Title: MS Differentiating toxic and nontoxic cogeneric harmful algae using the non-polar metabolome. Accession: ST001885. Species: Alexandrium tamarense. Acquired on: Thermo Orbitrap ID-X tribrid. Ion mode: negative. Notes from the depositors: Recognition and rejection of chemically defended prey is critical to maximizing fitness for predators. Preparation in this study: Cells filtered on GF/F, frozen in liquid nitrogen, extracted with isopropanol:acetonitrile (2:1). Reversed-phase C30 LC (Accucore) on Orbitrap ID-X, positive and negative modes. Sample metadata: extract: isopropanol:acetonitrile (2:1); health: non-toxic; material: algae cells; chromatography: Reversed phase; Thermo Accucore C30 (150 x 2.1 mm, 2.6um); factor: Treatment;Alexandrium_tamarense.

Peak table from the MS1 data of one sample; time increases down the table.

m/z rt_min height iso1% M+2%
1534.056 5.40 1.2e5 - -
801.629 5.40 7.6e4 - -
843.490 5.41 1.4e5 71 -
746.502 5.41 1.4e5 - -
616.507 5.41 1.3e5 - -
775.512 5.41 1.0e5 - -
1834.049 5.41 9.2e4 102 -
1066.540 5.41 8.4e4 - -
1848.045 5.42 3.0e5 162 -
915.533 5.42 2.6e5 - -
719.483 5.42 2.0e5 33 -
796.503 5.42 1.7e5 - -
1013.514 5.42 1.6e5 66 -
156.981 5.42 9.1e4 - -
963.499 5.42 9.1e4 - -
1624.049 5.42 9.0e4 136 90
865.480 5.42 8.6e4 77 -
986.514 5.43 3.6e5 72 21
870.565 5.43 1.8e5 - -
915.552 5.43 1.7e5 51 -
1869.053 5.43 1.6e5 103 60
800.626 5.43 1.5e5 - -
1276.893 5.43 9.4e4 - -
777.510 5.43 8.4e4 - -
896.509 5.43 7.6e4 - -
791.545 5.44 4.0e5 42 33
1639.055 5.44 2.5e5 31 -
923.507 5.44 1.7e5 76 -
1002.553 5.44 1.2e5 - -
1608.035 5.44 1.1e5 - -
864.483 5.44 1.1e5 67 61
1087.506 5.44 9.5e4 - -
1916.032 5.44 9.1e4 110 -
697.048 5.44 8.3e4 - -
776.515 5.44 7.7e4 - -
1892.070 5.45 4.2e5 136 -
691.599 5.45 3.9e5 48 -
1838.061 5.45 2.1e5 151 -
159.975 5.45 1.8e5 - -
1098.520 5.45 9.6e4 - -
170.833 5.45 8.7e4 - -
1466.973 5.45 7.9e4 - -
869.561 5.46 3.4e5 - -
999.535 5.46 2.7e5 58 16
1059.494 5.46 1.9e5 94 -
1275.885 5.46 1.1e5 - -
1306.903 5.47 3.2e5 44 -
467.284 5.47 3.1e5 38 -
1052.529 5.47 1.7e5 - -
702.495 5.47 1.7e5 48 -
957.517 5.47 1.6e5 48 -
986.550 5.47 1.5e5 - -
993.512 5.47 1.1e5 - -
1906.088 5.47 8.4e4 104 -
955.521 5.47 7.9e4 - -
332.998 5.47 7.8e4 - -
587.013 5.47 7.4e4 - -
1289.905 5.48 3.6e5 82 -
1305.900 5.48 2.3e5 - -
1041.582 5.48 2.1e5 66 -
981.522 5.48 1.8e5 74 -
1081.523 5.48 1.2e5 66 -
703.489 5.48 1.1e5 - -
1012.574 5.48 1.0e5 - -
537.018 5.48 9.6e4 - -
368.999 5.48 8.6e4 - -
1642.144 5.48 8.5e4 129 49
383.014 5.48 8.2e4 - -
418.996 5.48 8.1e4 - -
513.020 5.48 7.9e4 - -
825.498 5.49 3.2e5 53 16
701.492 5.49 2.2e5 - -
1762.095 5.49 1.9e5 107 105
1235.895 5.49 1.9e5 104 61
1877.043 5.49 1.4e5 - -
1380.021 5.49 1.3e5 76 -
711.521 5.49 1.1e5 68 -
1081.742 5.49 9.6e4 93 -
715.039 5.49 7.5e4 - -
754.531 5.50 2.7e5 - -
1273.874 5.50 2.2e5 100 -
1051.527 5.50 1.8e5 - -
903.619 5.50 1.1e5 53 -
1618.036 5.50 1.0e5 91 81
218.989 5.50 8.3e4 - -
429.017 5.50 7.7e4 - -
1127.481 5.50 7.4e4 78 -
633.557 5.51 2.5e5 38 -
954.515 5.51 1.9e5 - -
451.039 5.51 1.0e5 - -
519.027 5.51 9.9e4 - -
1745.089 5.51 9.7e4 - -
1011.571 5.51 9.6e4 - -
284.997 5.51 8.1e4 - -
351.008 5.51 7.8e4 - -
220.984 5.51 7.5e4 - -
827.539 5.51 4.3e5 55 29
823.515 5.51 2.9e5 56 -
1019.501 5.51 2.1e5 70 -
880.579 5.51 1.5e5 - -
